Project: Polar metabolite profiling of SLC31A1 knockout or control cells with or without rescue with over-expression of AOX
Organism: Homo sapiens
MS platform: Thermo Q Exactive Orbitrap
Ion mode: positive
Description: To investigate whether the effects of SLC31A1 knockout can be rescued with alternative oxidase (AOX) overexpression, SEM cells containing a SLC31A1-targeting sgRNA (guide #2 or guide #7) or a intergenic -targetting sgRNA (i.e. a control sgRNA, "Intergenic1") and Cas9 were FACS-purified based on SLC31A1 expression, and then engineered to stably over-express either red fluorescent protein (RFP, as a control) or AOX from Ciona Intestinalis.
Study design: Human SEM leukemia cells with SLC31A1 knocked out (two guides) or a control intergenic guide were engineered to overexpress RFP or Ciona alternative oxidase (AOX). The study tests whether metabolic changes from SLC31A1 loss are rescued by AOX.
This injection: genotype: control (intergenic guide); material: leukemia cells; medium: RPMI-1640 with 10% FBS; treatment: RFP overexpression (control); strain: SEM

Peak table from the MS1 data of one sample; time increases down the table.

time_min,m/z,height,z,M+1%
2.23,445.051,3.6e5,1,20
2.23,87.623,1.9e5,-,-
2.23,180.102,1.4e5,-,-
2.23,224.029,1.1e5,-,-
2.23,484.035,6.0e4,-,-
2.23,164.074,4.0e4,-,-
2.23,228.232,3.5e4,-,-
2.25,172.133,2.4e5,-,-
2.25,172.116,9.0e4,-,-
2.25,302.195,8.2e4,-,-
2.25,798.534,5.2e4,-,-
2.25,722.506,4.9e4,-,-
2.25,209.117,3.7e4,-,-
2.28,256.175,3.2e5,-,-
2.28,222.032,2.8e5,-,-
2.28,198.149,1.4e5,-,-
2.28,528.180,1.3e5,-,-
2.28,365.007,9.9e4,-,-
2.28,367.004,8.1e4,-,-
2.28,240.143,7.7e4,-,-
2.28,818.636,6.6e4,-,-
2.28,158.096,4.7e4,-,-
2.28,185.064,4.5e4,-,-
2.28,313.967,4.4e4,-,-
2.30,814.682,1.8e5,-,-
2.30,870.988,9.8e4,-,-
2.30,462.966,8.0e4,-,-
2.30,216.159,5.5e4,-,-
2.33,174.149,2.2e5,-,-
2.33,136.076,5.9e4,-,-
2.33,156.081,5.8e4,-,-
2.33,258.170,5.4e4,-,-
2.33,219.113,3.4e4,-,-
2.38,216.123,6.7e4,-,-
2.38,705.520,3.2e4,-,-
2.40,238.082,2.4e5,-,-
2.40,196.097,1.2e5,-,-
2.40,568.990,1.0e5,-,-
2.40,437.046,6.9e4,-,-
2.43,151.087,6.0e4,-,-
2.43,283.030,5.9e4,-,-
2.43,135.102,3.9e4,-,-
2.43,234.149,3.2e4,-,-
2.46,114.091,3.5e5,-,-
2.46,212.149,3.1e5,-,-
2.46,208.016,1.6e5,-,-
2.46,281.222,4.9e4,-,-
2.46,798.534,4.4e4,-,-
2.46,341.169,4.4e4,-,-
2.46,181.122,4.0e4,-,-
2.46,260.185,3.3e4,-,-
2.46,354.336,3.2e4,-,-
2.48,136.112,6.6e4,-,-
2.48,210.013,5.7e4,-,-
2.48,214.107,5.4e4,-,-
2.48,209.138,5.2e4,-,-
2.48,152.107,4.6e4,-,-
2.48,181.026,4.3e4,-,-
2.51,761.986,6.1e4,-,-
2.51,294.054,4.4e4,-,-
2.51,358.090,3.8e4,-,-
2.51,224.164,3.3e4,-,-
2.53,177.112,9.6e4,-,-
2.53,129.102,9.0e4,-,-
2.53,160.133,5.5e4,-,-
2.53,184.133,4.8e4,-,-
2.53,165.048,3.9e4,-,-
2.53,346.215,3.8e4,-,-
2.56,482.404,3.3e4,-,-
2.58,366.074,2.6e5,1,19
2.58,268.960,2.2e5,-,-
2.58,133.086,1.1e5,-,-
2.58,234.077,1.0e5,-,-
2.58,284.934,6.9e4,-,-
2.58,156.102,5.3e4,-,-
2.58,160.076,4.1e4,-,-
2.58,150.074,3.9e4,-,-
2.58,157.134,3.6e4,-,-
2.58,195.113,3.3e4,-,-
2.61,121.076,3.0e5,-,-
2.61,168.085,2.8e5,1,18
2.61,130.086,1.8e5,-,-
2.61,332.330,1.1e5,-,-
2.61,468.973,1.1e5,-,-
2.61,89.060,9.4e4,-,-
2.61,197.045,7.3e4,-,-
2.61,370.044,4.4e4,-,-
2.61,251.047,4.1e4,-,-
2.61,494.938,3.5e4,-,-
2.61,127.087,2.9e4,-,-
2.63,323.086,7.8e4,-,-
2.63,123.040,5.1e4,-,-
2.63,142.086,4.9e4,-,-
2.63,202.144,4.2e4,-,-
2.63,73.065,3.2e4,-,-
2.66,169.097,3.1e5,-,-
2.66,212.055,1.1e5,-,-
2.66,235.913,4.4e4,-,-
2.66,132.102,4.1e4,-,-
2.66,187.060,3.9e4,-,-
